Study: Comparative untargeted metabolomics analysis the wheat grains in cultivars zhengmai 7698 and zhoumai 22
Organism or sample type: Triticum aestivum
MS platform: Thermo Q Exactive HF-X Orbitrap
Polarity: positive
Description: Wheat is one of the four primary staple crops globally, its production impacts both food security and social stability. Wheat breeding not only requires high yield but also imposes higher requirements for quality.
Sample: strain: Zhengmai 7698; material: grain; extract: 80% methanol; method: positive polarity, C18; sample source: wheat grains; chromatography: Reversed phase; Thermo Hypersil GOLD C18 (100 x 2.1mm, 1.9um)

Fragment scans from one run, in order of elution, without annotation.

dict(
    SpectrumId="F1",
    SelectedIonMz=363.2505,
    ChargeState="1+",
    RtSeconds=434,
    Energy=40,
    peaks=[(55.0549,23),(56.9655,25),(72.0813,36),(90.9771,602),(158.9641,301),(226.9518,218),(300.9592,35),(317.1436,23),(331.1547,29),(335.1533,158),(336.1584,21),(349.1676,124),(353.1639,51),(363.2521,999)]
)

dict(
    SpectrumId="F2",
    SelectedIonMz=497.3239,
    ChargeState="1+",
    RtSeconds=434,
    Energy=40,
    peaks=[(90.9770,19),(101.0522,18),(104.1074,32),(122.0885,18),(156.9545,21),(184.0733,41),(300.9467,51),(300.9861,26),(497.3247,999)]
)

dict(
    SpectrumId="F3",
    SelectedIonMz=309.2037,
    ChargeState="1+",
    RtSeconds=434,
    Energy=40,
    peaks=[(55.0550,999),(67.0547,504),(69.0704,827),(81.0703,924),(83.0860,504),(90.9770,507),(93.0704,587),(95.0855,735),(98.0604,497),(164.9300,708),(277.1767,955),(277.2164,902),(291.1940,576),(300.9767,771)]
)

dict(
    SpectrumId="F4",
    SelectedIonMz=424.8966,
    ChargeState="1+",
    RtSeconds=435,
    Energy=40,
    peaks=[(81.0704,30),(90.9771,999),(95.0860,39),(107.0857,35),(165.0907,164),(220.9347,563),(288.9220,862),(300.9500,65),(357.2030,100)]
)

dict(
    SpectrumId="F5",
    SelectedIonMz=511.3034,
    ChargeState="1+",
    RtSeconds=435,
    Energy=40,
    peaks=[(64.9780,37),(87.9933,21),(90.9770,24),(145.8382,21),(184.0741,38),(300.9804,42),(387.0757,24),(398.8413,22),(440.1045,20),(443.1690,31),(470.0461,23),(493.2530,216),(511.3096,999)]
)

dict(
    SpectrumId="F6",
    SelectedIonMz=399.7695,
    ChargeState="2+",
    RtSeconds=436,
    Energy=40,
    peaks=[(56.9656,263),(86.0970,587),(125.0000,194),(163.0159,267),(313.2042,173),(319.1948,254),(320.1984,182),(321.2105,534),(337.2052,176),(338.2079,166),(339.2210,999),(371.0512,175),(478.3288,923),(479.3315,422)]
)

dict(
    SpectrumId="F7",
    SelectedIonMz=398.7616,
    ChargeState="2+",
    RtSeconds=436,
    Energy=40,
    peaks=[(56.9656,200),(86.0969,521),(125.0001,186),(163.0154,213),(213.5366,368),(262.9229,211),(319.1943,869),(320.1979,173),(321.2093,217),(337.2053,581),(339.2206,355),(353.0404,195),(371.0507,223),(478.3293,999)]
)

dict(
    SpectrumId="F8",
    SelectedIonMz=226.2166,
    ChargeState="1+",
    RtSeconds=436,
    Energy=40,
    peaks=[(90.9770,999),(158.9642,200),(226.2166,503)]
)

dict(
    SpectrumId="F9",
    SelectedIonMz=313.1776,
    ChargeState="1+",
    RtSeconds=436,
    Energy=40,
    peaks=[(57.0697,33),(73.0464,88),(91.0567,37),(265.0207,40),(266.9993,187),(281.0513,112),(283.0305,225),(284.0305,39),(297.0459,57),(299.0618,999),(300.0622,149),(313.1772,357)]
)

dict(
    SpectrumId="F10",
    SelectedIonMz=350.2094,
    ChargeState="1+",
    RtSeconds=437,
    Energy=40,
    peaks=[(84.9603,999),(90.9771,956),(215.1860,519),(220.9361,168),(282.9052,510),(300.9182,121),(300.9595,183),(318.2435,321),(319.1937,335),(332.2238,105),(332.2683,478),(336.1582,176),(337.1321,558),(337.2032,306)]
)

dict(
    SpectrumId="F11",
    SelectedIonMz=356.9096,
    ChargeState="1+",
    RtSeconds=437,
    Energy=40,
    peaks=[(62.9823,64),(73.0474,147),(77.9694,63),(78.9769,47),(90.9771,999),(91.0580,121),(217.0827,46),(220.9348,658),(270.9758,42),(287.0059,53),(288.9221,694),(300.9456,98),(300.9893,54),(339.1873,38)]
)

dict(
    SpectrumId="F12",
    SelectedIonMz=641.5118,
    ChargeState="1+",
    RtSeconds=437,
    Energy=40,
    peaks=[(69.0701,26),(84.0308,20),(273.9402,21),(286.9919,63),(300.9481,43),(300.9920,22),(389.2525,24),(622.0104,25),(641.5102,999)]
)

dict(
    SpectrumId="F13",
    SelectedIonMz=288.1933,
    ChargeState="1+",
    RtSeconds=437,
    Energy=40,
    peaks=[(88.0761,31),(90.9771,999),(214.8924,35),(220.9348,621),(288.1935,574)]
)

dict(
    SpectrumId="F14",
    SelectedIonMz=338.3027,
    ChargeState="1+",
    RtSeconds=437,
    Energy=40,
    peaks=[(217.0164,999)]
)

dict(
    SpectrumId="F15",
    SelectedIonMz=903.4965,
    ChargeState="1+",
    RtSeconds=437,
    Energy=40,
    peaks=[(124.9377,60),(142.9489,35),(215.0979,124),(215.1248,93),(268.9807,53),(286.9904,999),(300.9458,31),(305.0013,48),(461.2047,57),(903.4955,502)]
)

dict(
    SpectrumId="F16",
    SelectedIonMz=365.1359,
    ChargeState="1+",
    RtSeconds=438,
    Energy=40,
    peaks=[(64.9782,90),(84.9602,999),(90.9769,108),(185.0429,138),(203.0530,298),(243.0993,80),(292.1098,147),(300.9504,344),(333.2043,219),(347.1668,138),(347.2583,82),(350.1513,95),(351.1462,713),(352.1491,72)]
)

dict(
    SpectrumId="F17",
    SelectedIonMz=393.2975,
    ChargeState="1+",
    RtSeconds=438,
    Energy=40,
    peaks=[(56.9655,19),(64.9781,57),(81.0706,21),(84.9604,25),(90.9772,28),(300.9435,71),(300.9860,67),(324.8925,42),(349.9316,19),(361.2349,74),(377.7611,98),(378.2618,32),(393.2996,999)]
)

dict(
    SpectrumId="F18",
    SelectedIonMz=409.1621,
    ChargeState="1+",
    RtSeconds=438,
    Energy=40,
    peaks=[(80.9483,7),(86.0969,7),(90.9771,21),(95.0859,5),(300.9481,7),(317.1794,21),(377.2297,9),(409.1618,999)]
)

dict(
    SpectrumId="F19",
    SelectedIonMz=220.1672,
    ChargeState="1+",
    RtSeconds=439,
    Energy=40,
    peaks=[(58.0659,493),(90.9771,999),(148.0755,39),(160.0754,42),(220.1678,219)]
)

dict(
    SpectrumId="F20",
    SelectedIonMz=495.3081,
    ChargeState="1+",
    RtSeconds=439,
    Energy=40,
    peaks=[(55.0324,19),(55.0351,25),(90.9770,40),(124.9379,28),(214.9052,46),(214.9299,223),(300.9448,32),(359.2165,175),(360.2175,31),(456.2166,26),(463.2851,28),(477.1965,26),(477.2897,20),(495.3055,999)]
)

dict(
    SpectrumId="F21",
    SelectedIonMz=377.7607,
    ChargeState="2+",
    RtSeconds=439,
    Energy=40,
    peaks=[(56.9656,96),(57.0706,47),(62.4155,39),(98.9750,68),(158.9961,43),(214.2564,340),(283.1939,77),(290.1730,47),(300.9626,92),(332.1902,220),(350.2011,205),(354.2315,41),(359.2180,53),(377.7603,999)]
)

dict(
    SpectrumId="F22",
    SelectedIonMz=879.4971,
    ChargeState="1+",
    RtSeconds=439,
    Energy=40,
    peaks=[(124.9376,58),(142.9479,31),(268.9795,54),(283.0190,40),(286.9900,999),(305.0005,50),(437.2012,36),(461.2029,60),(879.4954,418)]
)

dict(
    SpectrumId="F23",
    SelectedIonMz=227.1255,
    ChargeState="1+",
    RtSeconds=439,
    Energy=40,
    peaks=[(90.9771,999),(158.9642,181)]
)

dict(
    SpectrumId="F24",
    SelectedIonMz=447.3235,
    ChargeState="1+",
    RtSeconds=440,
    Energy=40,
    peaks=[(56.9655,33),(64.9781,32),(73.0474,78),(91.0577,78),(105.0702,40),(107.0861,37),(281.2676,37),(299.0005,33),(300.9565,66),(310.9180,34),(318.2385,50),(415.3553,75),(429.3954,49),(447.3181,999)]
)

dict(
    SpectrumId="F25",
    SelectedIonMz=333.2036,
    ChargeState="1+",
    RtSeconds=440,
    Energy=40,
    peaks=[(81.0191,138),(94.0268,70),(135.0029,73),(194.1154,165),(206.1153,217),(216.0974,80),(220.1308,130),(234.1469,53),(246.1466,242),(260.1596,29),(288.1931,141),(302.2089,135),(316.2250,101),(333.2018,999)]
)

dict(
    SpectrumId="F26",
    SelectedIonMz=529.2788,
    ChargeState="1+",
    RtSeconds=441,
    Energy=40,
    peaks=[(64.9777,27),(79.0542,14),(90.9766,24),(109.9061,13),(128.1664,13),(135.9025,15),(151.8479,14),(224.9006,17),(300.9490,76),(343.8730,14),(392.8773,50),(475.8185,17),(529.2738,999)]
)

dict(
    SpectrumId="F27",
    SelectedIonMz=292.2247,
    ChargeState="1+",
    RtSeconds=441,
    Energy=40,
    peaks=[(81.0704,8),(84.9598,6),(90.9771,39),(137.0961,5),(143.0466,8),(156.9542,34),(185.9975,5),(218.7949,5),(224.9279,18),(246.0814,5),(274.1872,7),(275.2022,14),(279.0896,12),(292.2251,999)]
)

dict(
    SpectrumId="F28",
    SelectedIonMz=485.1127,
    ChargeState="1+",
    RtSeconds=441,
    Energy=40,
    peaks=[(53.8997,32),(53.9022,20),(53.9229,19),(53.9268,61),(53.9299,37),(64.9781,23),(217.9021,111),(288.9223,21),(300.9474,39),(300.9797,20),(452.3596,56),(453.3636,38),(485.1129,999)]
)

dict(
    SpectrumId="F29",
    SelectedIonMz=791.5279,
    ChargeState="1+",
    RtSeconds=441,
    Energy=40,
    peaks=[(124.9378,201),(198.9745,90),(300.9134,54),(300.9746,166),(437.2045,727),(438.2089,50),(461.2034,656),(462.2094,78),(531.4267,48),(693.5970,50),(709.9249,61),(791.5209,999)]
)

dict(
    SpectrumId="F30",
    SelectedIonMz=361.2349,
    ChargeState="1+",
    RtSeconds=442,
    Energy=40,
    peaks=[(84.9601,38),(152.9861,33),(170.9965,105),(189.0069,89),(207.0187,22),(215.0130,35),(215.0394,80),(245.0694,107),(263.0798,67),(300.9734,29),(329.1274,135),(334.2065,36),(347.1383,44),(361.2342,999)]
)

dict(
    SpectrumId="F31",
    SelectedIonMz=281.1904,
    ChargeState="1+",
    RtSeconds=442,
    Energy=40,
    peaks=[(55.0548,754),(57.0705,453),(67.0549,918),(69.0703,771),(79.0545,434),(81.0700,816),(82.9454,999),(83.0857,698),(95.0853,555),(97.1010,546),(133.0648,465),(265.2524,441),(266.9982,586)]
)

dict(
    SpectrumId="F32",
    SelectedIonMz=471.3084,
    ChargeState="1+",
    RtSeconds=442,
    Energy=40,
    peaks=[(64.9048,13),(67.0547,12),(90.9769,45),(97.0220,12),(216.7764,98),(220.9340,14),(288.9220,22),(300.9634,32),(439.3441,30),(471.3079,999)]
)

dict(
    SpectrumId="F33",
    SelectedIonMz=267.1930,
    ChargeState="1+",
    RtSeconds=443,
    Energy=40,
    peaks=[(267.0912,8),(267.1310,17),(267.1568,999),(267.1924,113),(267.2242,6)]
)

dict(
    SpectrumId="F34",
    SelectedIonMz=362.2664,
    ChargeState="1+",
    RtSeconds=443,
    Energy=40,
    peaks=[(56.9658,21),(84.9602,24),(90.9771,673),(158.9642,330),(216.8537,136),(226.9512,306),(300.2892,21),(300.9585,33),(316.1910,24),(316.2274,38),(330.2451,26),(334.2059,90),(362.2716,999)]
)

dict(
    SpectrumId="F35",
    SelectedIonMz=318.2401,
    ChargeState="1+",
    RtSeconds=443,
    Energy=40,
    peaks=[(300.9629,11),(318.2402,999)]
)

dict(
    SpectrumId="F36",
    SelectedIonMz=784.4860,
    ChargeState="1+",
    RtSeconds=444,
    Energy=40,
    peaks=[(60.0814,41),(86.0970,242),(124.9378,214),(125.0001,158),(142.9486,46),(146.9819,80),(184.0735,999),(461.2042,462),(725.4966,41)]
)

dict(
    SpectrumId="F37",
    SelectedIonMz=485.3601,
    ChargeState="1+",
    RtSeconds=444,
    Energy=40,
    peaks=[(53.8998,14),(53.9022,10),(53.9232,10),(53.9268,33),(53.9300,21),(90.9769,11),(93.0701,13),(213.8605,15),(213.8920,61),(213.9315,32),(213.9606,11),(300.9666,32),(453.3669,36),(485.3660,999)]
)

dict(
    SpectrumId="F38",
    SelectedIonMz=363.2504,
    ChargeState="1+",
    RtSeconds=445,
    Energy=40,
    peaks=[(56.9654,34),(84.9597,19),(90.9771,516),(158.9641,251),(226.9514,197),(253.0744,17),(297.0641,24),(300.9729,35),(331.1571,36),(345.2390,16),(349.1685,50),(363.2508,999)]
)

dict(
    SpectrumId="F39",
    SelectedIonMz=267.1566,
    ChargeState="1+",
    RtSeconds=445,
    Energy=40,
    peaks=[(215.2521,10),(267.1569,999)]
)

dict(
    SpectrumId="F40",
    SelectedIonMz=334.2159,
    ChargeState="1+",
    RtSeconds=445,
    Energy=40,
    peaks=[(81.0191,142),(90.9770,96),(94.0269,266),(151.0967,139),(166.0845,79),(180.0995,83),(194.1152,267),(206.1155,999),(220.1313,125),(246.1467,273),(288.1929,102),(302.1438,91),(302.2087,75),(316.2306,170)]
)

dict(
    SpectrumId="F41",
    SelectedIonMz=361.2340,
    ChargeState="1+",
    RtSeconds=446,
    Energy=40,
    peaks=[(56.9655,23),(84.9604,21),(90.9770,24),(156.9541,21),(170.9965,47),(189.0076,34),(215.1169,67),(215.1571,29),(245.0698,39),(263.0810,29),(300.9753,24),(316.1900,15),(329.1273,42),(361.2335,999)]
)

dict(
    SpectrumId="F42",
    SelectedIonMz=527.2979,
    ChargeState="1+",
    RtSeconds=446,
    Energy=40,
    peaks=[(50.0031,78),(62.9787,94),(64.9783,167),(83.0135,97),(84.9603,175),(176.0453,124),(215.9222,999),(300.9752,295),(324.8797,95),(356.0737,90),(365.1017,109),(460.7975,103),(467.2385,745),(512.9967,104)]
)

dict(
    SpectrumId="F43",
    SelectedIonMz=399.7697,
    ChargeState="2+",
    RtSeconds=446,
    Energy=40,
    peaks=[(56.9656,232),(86.0970,620),(125.0001,199),(163.0156,227),(313.2063,153),(319.1941,203),(320.1979,206),(321.2102,565),(337.2047,159),(338.2089,131),(339.2208,999),(340.2245,179),(478.3293,949),(479.3332,382)]
)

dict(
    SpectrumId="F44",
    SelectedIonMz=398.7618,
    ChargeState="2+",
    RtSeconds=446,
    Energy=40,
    peaks=[(56.9656,191),(64.9781,145),(86.0970,557),(125.0002,178),(163.0155,196),(262.9232,165),(319.1946,831),(320.1982,155),(321.2100,240),(337.2052,631),(339.2210,407),(371.0504,129),(478.3294,999),(479.3320,147)]
)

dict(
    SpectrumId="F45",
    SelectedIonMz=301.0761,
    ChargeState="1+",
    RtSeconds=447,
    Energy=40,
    peaks=[(245.0785,999)]
)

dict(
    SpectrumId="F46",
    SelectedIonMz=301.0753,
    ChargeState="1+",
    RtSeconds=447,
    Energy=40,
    peaks=[(245.0785,999)]
)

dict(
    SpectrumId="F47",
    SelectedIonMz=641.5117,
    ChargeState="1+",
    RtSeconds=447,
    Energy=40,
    peaks=[(67.0542,18),(116.0959,21),(147.1910,21),(171.1734,21),(300.9636,45),(603.5131,24),(641.5109,999)]
)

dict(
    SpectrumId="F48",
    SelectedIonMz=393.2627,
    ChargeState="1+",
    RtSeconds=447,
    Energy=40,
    peaks=[(56.9656,406),(131.0381,227),(149.0481,161),(179.0023,312),(197.0122,316),(235.0642,196),(253.0750,695),(271.0853,208),(279.0541,566),(297.0649,999),(363.1117,886),(377.7606,265),(378.2589,162),(381.1216,334)]
)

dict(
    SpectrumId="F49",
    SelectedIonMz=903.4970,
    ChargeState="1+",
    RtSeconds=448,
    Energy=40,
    peaks=[(124.9376,59),(142.9481,33),(215.7987,154),(268.9798,48),(286.9904,999),(305.0009,44),(461.2060,73),(903.4964,444)]
)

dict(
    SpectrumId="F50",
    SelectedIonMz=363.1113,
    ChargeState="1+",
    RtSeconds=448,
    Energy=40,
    peaks=[(56.9655,346),(90.9771,999),(131.0380,131),(158.9641,584),(179.0016,176),(197.0123,205),(214.8596,293),(226.9514,471),(253.0748,404),(261.1854,147),(279.0547,342),(297.0647,761),(349.1682,195),(363.1131,138)]
)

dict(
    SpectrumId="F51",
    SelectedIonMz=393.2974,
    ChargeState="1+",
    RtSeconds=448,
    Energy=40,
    peaks=[(216.0922,646),(300.9692,550),(377.7597,999)]
)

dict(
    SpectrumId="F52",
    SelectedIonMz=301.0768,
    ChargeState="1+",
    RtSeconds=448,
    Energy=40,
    peaks=[(60.0450,448),(216.7484,726),(245.0789,999)]
)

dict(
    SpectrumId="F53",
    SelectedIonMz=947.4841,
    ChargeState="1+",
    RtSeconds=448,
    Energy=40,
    peaks=[(83.0593,67),(124.9373,70),(268.9784,75),(286.9910,999),(300.8886,61),(300.9499,289),(301.0053,117),(364.3006,66),(461.2024,115),(494.1503,67),(584.7558,63),(594.8845,75),(710.2595,85),(879.4982,641)]
)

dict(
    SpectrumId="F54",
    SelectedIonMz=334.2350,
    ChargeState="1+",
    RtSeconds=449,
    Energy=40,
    peaks=[(81.0192,22),(90.9772,22),(94.0267,25),(180.1005,9),(192.0996,61),(194.1155,131),(206.1153,94),(246.1477,15),(300.9466,8),(302.1444,61),(303.1471,8),(316.2299,27),(321.2291,8),(334.2366,999)]
)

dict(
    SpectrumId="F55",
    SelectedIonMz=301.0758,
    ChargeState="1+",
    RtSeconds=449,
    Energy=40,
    peaks=[(60.0451,999),(245.0781,879),(282.2787,532)]
)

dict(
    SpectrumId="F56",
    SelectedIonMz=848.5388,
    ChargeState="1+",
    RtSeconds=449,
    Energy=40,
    peaks=[(86.0968,202),(146.9003,85),(146.9817,377),(167.1994,79),(171.1061,77),(187.9551,79),(214.9987,999),(300.9721,285),(315.1300,81),(423.1766,84),(523.1777,122),(619.9169,110),(721.4858,141),(780.5526,641)]
)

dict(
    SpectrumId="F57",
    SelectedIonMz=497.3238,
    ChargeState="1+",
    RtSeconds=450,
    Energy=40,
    peaks=[(64.9779,29),(90.9769,25),(104.1070,41),(128.9381,20),(156.9546,41),(184.0734,39),(214.8870,56),(214.9130,211),(236.8701,19),(274.8271,20),(292.9260,31),(300.9561,70),(361.2302,33),(497.3218,999)]
)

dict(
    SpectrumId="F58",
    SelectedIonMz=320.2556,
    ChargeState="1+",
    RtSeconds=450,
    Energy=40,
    peaks=[(214.2032,39),(300.9554,10),(320.2557,999)]
)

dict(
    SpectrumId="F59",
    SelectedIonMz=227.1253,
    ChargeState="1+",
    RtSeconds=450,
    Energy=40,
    peaks=[(90.9770,999),(158.9642,190),(227.1226,191)]
)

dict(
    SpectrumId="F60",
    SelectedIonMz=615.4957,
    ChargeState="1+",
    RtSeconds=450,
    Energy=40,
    peaks=[(67.0549,22),(81.0705,43),(93.0703,36),(95.0856,35),(105.0696,31),(212.7857,23),(268.7590,21),(300.9666,57),(488.9101,20),(528.9958,22),(615.4951,999)]
)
